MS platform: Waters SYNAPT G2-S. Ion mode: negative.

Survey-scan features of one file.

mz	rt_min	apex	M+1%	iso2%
440.1322	9.38	1.0e3	-	-
321.2467	9.40	5.9e3	27	-
465.1074	9.40	1.1e3	-	-
303.2361	9.40	1.1e3	-	-
387.2196	9.42	9.4e2	-	-
297.2468	9.43	2.8e4	19	3
328.1880	9.43	2.2e3	-	-
306.2216	9.43	9.5e2	-	-
506.3317	9.48	6.0e3	19	-
327.1951	9.48	5.0e3	-	-
478.3000	9.48	1.4e3	-	-
846.5466	9.48	9.5e2	-	-
566.3539	9.50	1.3e4	35	5
438.3044	9.51	2.1e3	32	-
742.5584	9.51	1.9e3	48	18
526.3585	9.53	6.9e3	25	-
466.3361	9.55	5.7e3	26	-
776.5106	9.55	1.8e3	-	-
149.0104	9.55	1.2e3	-	-
363.2230	9.55	1.1e3	-	-
295.1796	9.57	1.3e3	-	-
673.3678	9.57	1.2e3	-	-
492.9965	9.57	9.8e2	-	-
296.2344	9.58	3.1e3	-	-
408.1951	9.58	1.0e3	-	-
730.5854	9.58	1.0e3	-	-
794.5660	9.60	5.6e3	55	-
250.1473	9.62	2.7e4	15	1
295.2311	9.63	1.5e4	-	-
323.2627	9.63	3.8e3	23	-
323.1926	9.63	1.3e3	-	-
243.1990	9.63	1.1e3	-	-
443.1666	9.63	1.0e3	-	-
552.3749	9.67	4.7e3	-	-
492.3526	9.67	3.4e3	36	-
299.2624	9.69	5.0e3	-	-
317.2162	9.69	1.9e3	23	-
471.3863	9.70	1.2e4	25	-
685.4423	9.70	4.2e3	45	14
341.2107	9.70	3.8e3	-	-
669.4471	9.70	2.8e3	-	-
264.1632	9.72	2.2e3	30	-
249.1523	9.72	2.0e3	-	-
458.4285	9.77	3.9e3	34	-
300.2659	9.77	1.3e3	-	-
670.4497	9.77	9.4e2	34	-
415.3277	9.79	1.3e3	39	-
445.3017	9.82	2.8e3	-	-
